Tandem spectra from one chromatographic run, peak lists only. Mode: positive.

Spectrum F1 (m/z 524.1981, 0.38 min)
Dominant (over 50%): 136.0751; 165.0543; 182.0810. Minor (4 to 15%): 119.0490; 123.0436; 137.0784; 147.0442; 166.0577; 183.0840.

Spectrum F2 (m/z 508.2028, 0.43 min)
Dominant (over 50%): 120.0802; 166.0859. Minor (4 to 15%): 121.0837; 149.0590; 167.0892. Trace (up to 4%): 131.0486.

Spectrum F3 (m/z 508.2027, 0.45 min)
Dominant (over 50%): 120.0802; 166.0860. Minor (4 to 15%): 121.0834; 149.0600; 167.0892. Trace (up to 4%): 131.0475.

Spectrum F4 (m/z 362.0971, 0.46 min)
Dominant (over 50%): 203.0521. Major (15 to 50%): 85.0279; 127.0385; 145.0501; 185.0403; 191.0392; 219.0173. Minor (4 to 15%): 97.0270; 120.0813; 146.0203; 155.0282; 158.9943; 163.0582; 177.0077; 182.0340; 189.0053; 200.0411; 207.0197; 237.0295; 249.0328; 261.0297; 279.0402.

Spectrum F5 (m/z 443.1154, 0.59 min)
Dominant (over 50%): 443.1156. Major (15 to 50%): 317.0835. Minor (4 to 15%): 120.0792; 149.0185; 311.0749. Trace (up to 4%): 201.0039; 234.9915; 242.0925; 277.0020.

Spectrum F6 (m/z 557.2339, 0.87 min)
Dominant (over 50%): 188.0705. Major (15 to 50%): 205.0966. Minor (4 to 15%): 146.0596; 189.0732. Trace (up to 4%): 206.0990.

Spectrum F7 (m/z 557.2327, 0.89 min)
Dominant (over 50%): 188.0702. Major (15 to 50%): 189.0752; 205.0972. Minor (4 to 15%): 146.0586; 159.0917.

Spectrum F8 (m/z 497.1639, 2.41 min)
Dominant (over 50%): 497.1633. Major (15 to 50%): 317.0842. Minor (4 to 15%): 140.0684; 318.0847.

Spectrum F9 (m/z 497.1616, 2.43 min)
Dominant (over 50%): 497.1627. Minor (4 to 15%): 140.0698; 202.0589; 317.0893.

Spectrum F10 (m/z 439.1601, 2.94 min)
Dominant (over 50%): 439.1578. Minor (4 to 15%): 127.0394; 128.0438; 185.0425; 201.0079; 202.0615; 203.0610; 219.0158; 259.0855; 265.0677.

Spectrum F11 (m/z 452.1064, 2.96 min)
Dominant (over 50%): 329.0850. Major (15 to 50%): 127.0373; 149.0216; 185.0424; 311.0727; 393.1158; 395.0944. Minor (4 to 15%): 182.9963; 201.0048; 219.0184; 267.0831; 269.0604; 330.0829; 351.0392; 353.0864. Trace (up to 4%): 128.0423; 327.0411; 345.0505; 394.1211; 437.1021.

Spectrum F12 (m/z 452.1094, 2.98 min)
Dominant (over 50%): 329.0837. Major (15 to 50%): 127.0379; 149.0208; 311.0728; 393.1151; 395.0941. Minor (4 to 15%): 164.9866; 182.9977; 185.0407; 201.0059; 219.0175; 267.0847; 269.0644; 327.0378; 330.0860; 345.0502; 351.0376; 353.0763; 394.1236; 437.1106. Trace (up to 4%): 167.0322; 369.0483.

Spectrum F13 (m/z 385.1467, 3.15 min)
Dominant (over 50%): 385.1469. Minor (4 to 15%): 147.0445; 178.0706; 207.1385; 223.0927.

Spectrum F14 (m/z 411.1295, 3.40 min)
Dominant (over 50%): 131.0487. Major (15 to 50%): 132.0516; 163.0738; 175.0750; 291.0703. Minor (4 to 15%): 85.0287; 103.0508; 109.0345; 127.0350; 160.0513; 162.0693; 164.0776; 173.0627; 177.0563; 190.0868; 202.1026; 235.1069; 291.0345.

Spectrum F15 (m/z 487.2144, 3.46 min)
Dominant (over 50%): 223.0605; 487.2153. Major (15 to 50%): 137.0586; 485.1990. Minor (4 to 15%): 147.0455; 161.0620; 163.0772; 173.0583; 224.0636; 277.0858; 293.1721; 297.1143; 377.1418. Trace (up to 4%): 131.0483; 208.0428; 251.1060; 331.1408.

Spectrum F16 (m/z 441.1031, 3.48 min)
Dominant (over 50%): 193.0495. Minor (4 to 15%): 194.0526; 438.2375; 439.2407. Trace (up to 4%): 133.0271.

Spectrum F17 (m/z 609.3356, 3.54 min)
Dominant (over 50%): 131.0488. Major (15 to 50%): 161.0592; 163.0749. Minor (4 to 15%): 103.0540; 132.0523; 133.0651; 137.0588; 162.0609; 228.0978; 291.1008; 341.1931. Trace (up to 4%): 156.0755; 219.1003; 293.1745; 297.1139.

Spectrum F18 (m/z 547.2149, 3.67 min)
Dominant (over 50%): 547.2148. Minor (4 to 15%): 385.1625; 545.2012. Trace (up to 4%): 130.0854; 185.0439; 202.1070; 346.1501; 371.1341; 384.1570; 386.1656; 413.1446; 419.1402; 487.2291.

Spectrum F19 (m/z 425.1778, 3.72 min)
Dominant (over 50%): 425.1786. Minor (4 to 15%): 149.0116; 203.0534; 263.1258; 287.1169.

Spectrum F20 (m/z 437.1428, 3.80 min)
Dominant (over 50%): 437.1431. Major (15 to 50%): 375.1397. Minor (4 to 15%): 127.0374; 133.1012; 193.0470; 289.0473; 293.1015; 377.1201; 378.1165.

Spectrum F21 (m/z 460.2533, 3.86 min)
Dominant (over 50%): 102.0909; 457.2415. Major (15 to 50%): 191.0691; 195.0629; 458.2435; 460.2510. Minor (4 to 15%): 123.1153; 128.1093; 136.0719; 146.0587; 147.0660; 157.0939; 159.0641; 177.0533; 196.0712; 203.0551; 217.0460; 277.1767; 393.1774.

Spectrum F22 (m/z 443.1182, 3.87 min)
Dominant (over 50%): 195.0647. Major (15 to 50%): 177.0548. Minor (4 to 15%): 127.0383; 149.0580; 167.0711; 196.0681. Trace (up to 4%): 178.0600; 289.0558.

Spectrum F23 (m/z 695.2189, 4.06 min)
Dominant (over 50%): 323.0920; 341.1013. Major (15 to 50%): 150.0662; 161.0589; 162.0663; 291.0662; 311.0917; 324.0918; 342.1064. Minor (4 to 15%): 131.0482; 137.0589; 147.0450; 149.0578; 163.0380; 163.0736; 177.0519; 179.0679; 180.0782; 187.0398; 292.0686; 293.0782; 312.0919.

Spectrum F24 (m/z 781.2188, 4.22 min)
Dominant (over 50%): 341.1022. Major (15 to 50%): 162.0678; 311.0922; 323.0913; 342.1046. Minor (4 to 15%): 127.0377; 131.0470; 137.0606; 149.0590; 150.0671; 159.0295; 161.0588; 163.0748; 179.0704; 180.0757; 187.0386; 217.0513; 291.0653; 312.0974; 324.0930. Trace (up to 4%): 292.0688; 343.1126.

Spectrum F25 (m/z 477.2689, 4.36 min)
Dominant (over 50%): 477.2675. Major (15 to 50%): 267.1304; 334.2108; 380.2146. Minor (4 to 15%): 135.1176; 221.1299; 229.1580; 251.1361; 307.0121; 335.2120; 362.2043; 381.2219; 385.0457; 437.2189. Trace (up to 4%): 133.0957; 135.0821; 163.0759; 193.1609; 222.1309; 333.0678; 436.2080.

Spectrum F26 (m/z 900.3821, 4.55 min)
Dominant (over 50%): 900.3773. Major (15 to 50%): 146.0603; 157.0960; 185.0922; 261.0898; 330.1471. Minor (4 to 15%): 147.0638; 217.1352; 275.1400; 277.0788; 286.1548; 295.1707; 312.1392; 321.1320; 331.1505; 399.1931; 439.2258; 580.2463; 581.2498; 606.2133; 785.3541; 813.3428.

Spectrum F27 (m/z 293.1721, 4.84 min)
Dominant (over 50%): 293.1721. Minor (4 to 15%): 157.0479; 257.1494; 275.1595.

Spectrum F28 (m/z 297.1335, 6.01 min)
Dominant (over 50%): 133.0654. Major (15 to 50%): 134.0685. Minor (4 to 15%): 102.0929; 105.0703.

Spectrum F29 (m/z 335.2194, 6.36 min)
Dominant (over 50%): 335.2186. Minor (4 to 15%): 130.9987; 149.0099; 247.0828; 294.2448. Trace (up to 4%): 95.0828; 109.1036; 119.0844; 259.0847.

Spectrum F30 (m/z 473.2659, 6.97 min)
Dominant (over 50%): 433.2332. Major (15 to 50%): 313.2752. Minor (4 to 15%): 120.9663; 195.0031; 210.9709; 228.9770; 308.9462; 314.2764; 326.9541; 353.2661; 364.9683; 415.2229; 434.2352; 449.1974; 467.2088. Trace (up to 4%): 140.0669; 382.9780.

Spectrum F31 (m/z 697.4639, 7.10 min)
Dominant (over 50%): 359.2191; 361.2346. Major (15 to 50%): 360.2221; 362.2381. Minor (4 to 15%): 201.1249; 259.1666. Trace (up to 4%): 357.2041.

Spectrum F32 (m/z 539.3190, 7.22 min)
Dominant (over 50%): 539.3187. Major (15 to 50%): 242.2838. Minor (4 to 15%): 243.2879.

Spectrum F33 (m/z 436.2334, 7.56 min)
Dominant (over 50%): 155.0102; 339.2894. Major (15 to 50%): 98.9841; 265.2529; 340.2925. Minor (4 to 15%): 81.0695; 83.0506; 93.0703; 95.0865; 109.1000; 111.1185; 116.9951; 121.1039; 135.1181; 151.1514; 173.0184; 247.2430; 313.2726; 337.2737; 353.2029. Trace (up to 4%): 140.0706; 341.2049.

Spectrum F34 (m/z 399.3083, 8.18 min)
Dominant (over 50%): 399.3075. Minor (4 to 15%): 175.0152; 231.0761. Trace (up to 4%): 287.1379.

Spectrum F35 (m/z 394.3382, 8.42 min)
Dominant (over 50%): 184.0729. Major (15 to 50%): 236.2374; 264.2673. Minor (4 to 15%): 86.0977; 125.0004; 133.0953; 185.0755; 250.2537; 265.2733. Trace (up to 4%): 237.2392.

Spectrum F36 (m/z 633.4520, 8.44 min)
Dominant (over 50%): 633.4548. Trace (up to 4%): 633.3604.

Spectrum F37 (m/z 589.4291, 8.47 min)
Dominant (over 50%): 589.4280. Minor (4 to 15%): 411.3620; 587.5515. Trace (up to 4%): 109.1000; 250.2540; 412.3663; 415.3094; 491.3567.

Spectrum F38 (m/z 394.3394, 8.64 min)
Dominant (over 50%): 184.0723. Major (15 to 50%): 236.2390; 264.2682. Minor (4 to 15%): 86.0980; 125.0010; 185.0760; 250.2554; 265.2722. Trace (up to 4%): 82.0649; 237.2410.

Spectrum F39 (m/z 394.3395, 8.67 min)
Dominant (over 50%): 184.0729. Major (15 to 50%): 236.2371; 264.2692. Minor (4 to 15%): 86.0968; 124.9994; 185.0765; 237.2408; 250.2511; 265.2718; 368.3854.

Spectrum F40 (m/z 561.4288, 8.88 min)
Dominant (over 50%): 165.0912. Major (15 to 50%): 133.0589. Minor (4 to 15%): 166.0939; 205.1194; 428.3647; 517.3281. Trace (up to 4%): 518.3367.

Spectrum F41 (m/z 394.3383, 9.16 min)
Dominant (over 50%): 184.0732. Major (15 to 50%): 236.2365; 264.2692. Minor (4 to 15%): 125.0010; 185.0774; 237.2437; 250.2529; 265.2677. Trace (up to 4%): 86.0957; 251.2573.

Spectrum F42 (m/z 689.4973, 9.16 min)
Dominant (over 50%): 689.4968. Minor (4 to 15%): 353.2321; 686.4655; 687.4764.

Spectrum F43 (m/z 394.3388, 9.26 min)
Dominant (over 50%): 184.0730. Major (15 to 50%): 236.2369; 264.2687. Minor (4 to 15%): 124.9997; 185.0765; 237.2386; 250.2527. Trace (up to 4%): 265.2709.

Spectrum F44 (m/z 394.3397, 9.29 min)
Dominant (over 50%): 184.0737. Major (15 to 50%): 125.0001; 236.2375; 264.2690. Minor (4 to 15%): 86.0961; 185.0779; 237.2393; 250.2519; 265.2729.

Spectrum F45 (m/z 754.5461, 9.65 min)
Dominant (over 50%): 754.5441. Major (15 to 50%): 615.4982. Minor (4 to 15%): 184.0740; 337.2725; 597.4876; 616.5029. Trace (up to 4%): 95.0865; 109.0992; 135.1184; 149.1338; 261.2227; 263.2377; 279.2326; 306.2779; 322.2720; 335.2585; 353.2647; 491.3719; 598.4932; 617.4950; 751.4909; 752.4988.

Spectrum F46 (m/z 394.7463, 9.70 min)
Dominant (over 50%): 184.0733. Major (15 to 50%): 236.2377; 264.2688. Minor (4 to 15%): 86.0984; 124.9988; 185.0771; 237.2412; 250.2500; 265.2732.

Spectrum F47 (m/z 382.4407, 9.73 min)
Dominant (over 50%): 382.4411. Minor (4 to 15%): 184.0733. Trace (up to 4%): 125.0018; 214.2500; 236.2374; 264.2719.

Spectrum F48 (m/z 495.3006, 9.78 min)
Dominant (over 50%): 495.3004. Trace (up to 4%): 362.1945.

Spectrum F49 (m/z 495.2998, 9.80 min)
Dominant (over 50%): 494.5676; 495.3010. Major (15 to 50%): 495.5714. Minor (4 to 15%): 495.2370.

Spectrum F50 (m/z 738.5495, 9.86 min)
Dominant (over 50%): 738.5503. Major (15 to 50%): 184.0734. Minor (4 to 15%): 601.5200; 619.4697. Trace (up to 4%): 186.0799; 337.2778; 551.4660; 597.4905; 598.4894; 603.5347; 620.4694; 717.4514; 718.4604; 735.4828; 735.5905.

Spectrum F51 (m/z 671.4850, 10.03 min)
Dominant (over 50%): 671.4866. Minor (4 to 15%): 335.2192; 391.2421. Trace (up to 4%): 147.1128; 277.2207; 336.2214; 337.2720; 365.1039; 392.2454; 571.4739; 575.5052; 581.3783; 582.3836; 669.4531.

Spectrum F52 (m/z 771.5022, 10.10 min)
Dominant (over 50%): 184.0732; 771.5018. Minor (4 to 15%): 491.2624; 493.2779. Trace (up to 4%): 185.0797; 335.2602; 519.2953; 521.3097.

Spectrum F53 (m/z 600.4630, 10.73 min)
Dominant (over 50%): 484.3786; 556.4351; 600.4618. Major (15 to 50%): 220.1699; 262.1789; 318.2074; 440.3904; 458.4011; 459.4066; 485.3829; 502.4261; 557.4417. Minor (4 to 15%): 168.0655; 222.1856; 441.3913; 466.3730; 482.3962; 500.4147; 528.4065; 538.4284; 539.4282; 558.4436.

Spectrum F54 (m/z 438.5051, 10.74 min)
Dominant (over 50%): 438.5025. Trace (up to 4%): 270.3189.

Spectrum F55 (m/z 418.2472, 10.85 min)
Dominant (over 50%): 151.0751. Major (15 to 50%): 150.0661; 191.1067; 416.3655. Minor (4 to 15%): 152.0798; 163.0770; 177.0936.

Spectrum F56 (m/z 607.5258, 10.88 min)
Dominant (over 50%): 327.2920; 337.2715; 472.3750. Major (15 to 50%): 105.0682; 109.1000; 123.1120; 133.0643; 133.1000; 151.1156; 161.1348; 264.2406; 277.2130; 313.2746; 328.2954; 333.2075; 338.2813; 473.3868; 515.3525; 589.5012; 604.4749; 605.4429.

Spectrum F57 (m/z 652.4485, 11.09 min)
Dominant (over 50%): 495.2661; 551.3289; 607.3933. Major (15 to 50%): 439.2059; 496.2700; 552.3334; 608.3940. Minor (4 to 15%): 383.1416; 440.2038; 497.2707; 553.3365; 609.4031. Trace (up to 4%): 495.1951.

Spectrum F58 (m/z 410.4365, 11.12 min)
Dominant (over 50%): 410.4367. Minor (4 to 15%): 97.0651; 186.1849; 408.4221. Trace (up to 4%): 88.0767; 109.0654; 156.1389; 158.1563; 172.1754; 242.2466; 270.2808; 284.2969.

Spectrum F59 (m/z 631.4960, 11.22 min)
Dominant (over 50%): 474.3138; 530.3762; 586.4394. Major (15 to 50%): 418.2522; 475.3183; 531.3779; 587.4446. Minor (4 to 15%): 419.2540; 476.3251; 532.3856; 588.4442; 631.4894. Trace (up to 4%): 337.2745; 628.7514; 629.0923.

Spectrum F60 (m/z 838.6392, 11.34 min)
Dominant (over 50%): 838.6385. Trace (up to 4%): 599.5054.

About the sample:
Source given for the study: food metagenome
Acquired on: maXis
Run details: method: C18 RP-UHPLC, positive mode, maXis Impact; extract: ethanol; material: Carrot_juice
Project: GFOP - Food - Plate8 normalLQ
MassIVE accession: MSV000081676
